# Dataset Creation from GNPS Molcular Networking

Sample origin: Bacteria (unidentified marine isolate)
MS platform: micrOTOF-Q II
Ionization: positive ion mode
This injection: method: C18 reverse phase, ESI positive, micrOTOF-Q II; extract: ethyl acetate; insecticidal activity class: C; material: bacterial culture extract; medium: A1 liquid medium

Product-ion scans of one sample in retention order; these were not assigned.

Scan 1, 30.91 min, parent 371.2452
91.0464 / 3.0 | 111.0392 / 3.6 | 113.0264 / 3.4 | 126.0418 / 3.9 | 144.0417 / 5.0 | 158.0990 / 4.1 | 169.1105 / 2.6 | 171.0982 / 2.4 | 295.2143 / 2.7 | 311.2305 / 4.6 | 323.2274 / 2.5 | 324.3360 / 4.7 | 325.2818 / 3.3 | 326.1883 / 6.1 | 327.2609 / 3.1 | 333.2624 / 2.8 | 337.2444 / 2.7 | 341.1918 / 7.0 | 342.2147 / 4.8 | 351.2620 / 8.1 | 353.1960 / 2.6 | 354.1468 / 2.4 | 354.2493 / 2.5 | 368.0869 / 2.6 | 368.4167 / 4.5 | 369.2920 / 27.6 | 369.4176 / 29.1 | 371.2483 / 100.0

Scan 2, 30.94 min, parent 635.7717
97.0995 / 77.3 | 109.0976 / 43.6 | 111.1113 / 96.7 | 117.0876 / 63.7 | 133.0856 / 89.4 | 177.1100 / 41.8 | 276.1600 / 40.3 | 283.2676 / 81.3 | 284.2704 / 44.7 | 291.2177 / 50.2 | 295.2934 / 37.4 | 295.6921 / 42.9 | 309.1917 / 83.1 | 309.2803 / 58.6 | 317.6994 / 54.9 | 339.3312 / 92.7 | 339.7106 / 38.1 | 362.2325 / 37.4 | 369.3699 / 61.5 | 371.2385 / 41.8 | 383.3588 / 100.0 | 397.2362 / 74.3 | 415.2665 / 37.0 | 419.2799 / 37.7 | 432.2709 / 49.8 | 588.3193 / 41.0 | 617.4287 / 75.8 | 633.4866 / 50.2

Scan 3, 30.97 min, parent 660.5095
95.0819 / 6.1 | 121.0658 / 8.4 | 133.0871 / 6.2 | 261.2141 / 6.9 | 287.2307 / 9.1 | 291.2328 / 8.9 | 293.1722 / 14.7 | 305.2475 / 25.6 | 309.2751 / 9.4 | 311.1822 / 44.2 | 312.1927 / 14.1 | 325.2013 / 23.4 | 335.2559 / 14.8 | 336.2516 / 6.6 | 345.2730 / 9.4 | 369.2251 / 7.1 | 393.2942 / 7.6 | 451.3416 / 41.0 | 452.3459 / 19.5 | 459.2711 / 7.5 | 469.3570 / 10.7 | 494.1786 / 10.9 | 509.3815 / 14.2 | 523.4734 / 45.6 | 643.4690 / 38.7 | 644.4760 / 27.4 | 658.5234 / 10.3 | 660.5027 / 100.0

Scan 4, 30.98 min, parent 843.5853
117.0884 / 21.2 | 133.0874 / 84.4 | 267.1678 / 22.2 | 274.1822 / 26.5 | 295.6819 / 30.8 | 300.2167 / 30.6 | 313.3074 / 39.4 | 314.3071 / 33.9 | 317.7076 / 22.7 | 341.7702 / 18.9 | 342.2830 / 26.8 | 357.3405 / 70.7 | 361.7302 / 18.7 | 377.2277 / 36.9 | 397.2503 / 25.8 | 407.8165 / 22.7 | 419.2266 / 22.0 | 471.1120 / 21.7 | 609.0901 / 20.2 | 692.4113 / 18.7 | 722.9502 / 21.7 | 835.0726 / 31.3 | 835.5757 / 56.6 | 836.0750 / 68.9 | 836.5527 / 39.4 | 837.5569 / 19.5 | 838.0428 / 19.2 | 843.5812 / 100.0

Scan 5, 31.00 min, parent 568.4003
111.1112 / 10.7 | 117.0992 / 12.4 | 133.0873 / 23.5 | 265.1651 / 21.7 | 283.1956 / 9.0 | 291.2291 / 9.4 | 298.3472 / 9.7 | 309.1880 / 18.4 | 313.3070 / 28.2 | 345.2115 / 9.6 | 353.2198 / 19.4 | 357.1565 / 10.6 | 357.3351 / 29.2 | 371.2216 / 47.6 | 377.2088 / 10.8 | 378.1753 / 40.6 | 379.1832 / 21.5 | 385.2133 / 9.5 | 393.2076 / 27.9 | 394.2028 / 11.6 | 397.2372 / 10.2 | 399.2488 / 12.1 | 425.3175 / 14.7 | 441.2657 / 9.7 | 476.2935 / 8.7 | 566.3321 / 21.7 | 566.6171 / 100.0 | 566.8271 / 10.2

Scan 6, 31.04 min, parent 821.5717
89.0518 / 8.2 | 111.1237 / 10.1 | 115.0697 / 7.2 | 117.0876 / 17.3 | 133.0846 / 32.9 | 265.1585 / 11.8 | 295.6860 / 9.0 | 313.3040 / 14.2 | 314.2953 / 8.8 | 319.7696 / 7.9 | 342.2833 / 9.2 | 353.2224 / 14.5 | 357.3340 / 34.9 | 358.3347 / 17.1 | 363.7827 / 13.3 | 364.2903 / 13.0 | 388.2619 / 8.1 | 397.2375 / 11.3 | 423.3202 / 9.3 | 441.3247 / 7.2 | 460.2728 / 7.2 | 813.0560 / 14.4 | 813.5526 / 48.1 | 814.0573 / 28.7 | 814.5656 / 19.3 | 815.3009 / 9.3 | 815.5398 / 8.6 | 821.5746 / 100.0

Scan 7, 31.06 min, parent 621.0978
111.1162 / 18.1 | 133.0870 / 48.0 | 265.1740 / 18.3 | 283.1845 / 22.9 | 295.2913 / 35.9 | 295.6968 / 23.6 | 310.3064 / 100.0 | 327.1882 / 22.4 | 331.1929 / 34.7 | 335.2313 / 28.1 | 356.2227 / 21.9 | 371.2174 / 19.8 | 376.1807 / 17.8 | 385.2177 / 24.1 | 399.2206 / 18.8 | 401.2303 / 33.2 | 415.2466 / 22.6 | 417.2473 / 20.4 | 439.3121 / 18.6 | 492.2388 / 19.3 | 577.3287 / 20.4 | 586.3459 / 17.6 | 589.3425 / 18.6 | 601.4000 / 21.4 | 604.3671 / 26.4 | 606.5557 / 26.6 | 618.4851 / 37.4 | 619.4307 / 84.4

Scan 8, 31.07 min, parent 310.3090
91.0640 / 1.3 | 105.0752 / 2.3 | 111.1078 / 1.6 | 113.0306 / 1.8 | 114.0984 / 1.4 | 115.0556 / 1.3 | 129.0591 / 2.5 | 131.0490 / 1.4 | 135.0397 / 1.3 | 137.0931 / 1.6 | 143.0729 / 3.3 | 144.0742 / 1.6 | 207.1109 / 1.1 | 228.2368 / 3.7 | 238.2984 / 1.3 | 252.1759 / 1.2 | 253.1628 / 1.2 | 266.1863 / 1.2 | 267.1811 / 1.3 | 268.2056 / 1.2 | 274.0197 / 1.6 | 280.1599 / 1.2 | 284.2567 / 1.7 | 291.2025 / 3.3 | 293.2390 / 1.6 | 307.2108 / 1.3 | 308.2298 / 5.8 | 310.3086 / 100.0

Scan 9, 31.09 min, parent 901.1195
298.2743 / 59.7 | 317.0414 / 55.6 | 331.1630 / 50.0 | 340.3189 / 56.9 | 349.3365 / 62.5 | 377.2983 / 77.8 | 386.2624 / 56.9 | 390.1736 / 59.7 | 403.1324 / 52.8 | 410.1700 / 73.6 | 423.1901 / 51.4 | 430.2397 / 52.8 | 431.4228 / 62.5 | 459.2878 / 100.0 | 501.3413 / 54.2 | 503.3015 / 59.7 | 505.3012 / 65.3 | 509.2486 / 55.6 | 517.3192 / 50.0 | 520.2632 / 62.5 | 569.1860 / 75.0 | 613.2966 / 55.6 | 656.3298 / 48.6 | 687.3271 / 54.2 | 821.6431 / 59.7 | 822.6001 / 79.2 | 823.1542 / 50.0 | 890.5629 / 50.0

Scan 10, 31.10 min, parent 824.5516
105.0653 / 56.0 | 277.1587 / 26.5 | 292.7249 / 33.1 | 300.2271 / 30.7 | 307.2627 / 53.6 | 309.2913 / 100.0 | 324.2897 / 27.7 | 329.2496 / 30.1 | 343.7538 / 51.2 | 354.2258 / 28.3 | 359.2455 / 26.5 | 375.2431 / 31.3 | 387.2587 / 26.5 | 401.7851 / 32.5 | 402.8002 / 30.1 | 403.3298 / 24.7 | 412.8741 / 28.3 | 413.7250 / 26.5 | 434.3269 / 25.3 | 487.1862 / 34.9 | 533.3275 / 25.9 | 549.3222 / 25.3 | 571.8696 / 25.3 | 574.3813 / 31.3 | 596.3467 / 27.1 | 786.5688 / 25.9 | 811.5634 / 44.6 | 824.5604 / 57.8

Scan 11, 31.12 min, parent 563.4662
109.0996 / 26.0 | 116.0499 / 25.7 | 130.0666 / 16.9 | 130.1628 / 25.1 | 276.1019 / 17.6 | 298.3479 / 23.8 | 307.2888 / 17.2 | 316.1974 / 19.4 | 331.2211 / 100.0 | 342.3157 / 22.3 | 359.2049 / 32.0 | 371.2188 / 24.1 | 378.1593 / 23.5 | 389.2200 / 24.1 | 390.2643 / 21.6 | 393.2050 / 67.4 | 395.2191 / 24.1 | 397.2407 / 36.0 | 399.2468 / 36.7 | 488.2798 / 24.8 | 506.3833 / 20.7 | 524.2832 / 30.1 | 543.4201 / 17.6 | 547.3787 / 17.9 | 550.2655 / 18.8 | 560.3583 / 40.8 | 561.3652 / 70.9 | 561.8823 / 21.0

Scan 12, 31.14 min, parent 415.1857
116.0505 / 14.0 | 127.0744 / 1.1 | 131.0624 / 0.9 | 172.1156 / 2.3 | 172.2228 / 0.9 | 263.0612 / 0.9 | 277.2122 / 1.8 | 295.2245 / 2.1 | 300.1423 / 2.7 | 302.1047 / 3.6 | 343.1836 / 0.8 | 353.1910 / 0.8 | 357.1787 / 2.4 | 359.2028 / 1.4 | 360.2065 / 1.7 | 369.2434 / 1.2 | 370.1684 / 1.0 | 373.2448 / 1.7 | 381.2880 / 1.4 | 384.2115 / 1.0 | 385.2096 / 2.7 | 398.2903 / 1.1 | 399.2661 / 1.7 | 400.2460 / 1.1 | 401.2459 / 0.9 | 402.2603 / 1.1 | 413.3008 / 4.5 | 415.1884 / 100.0
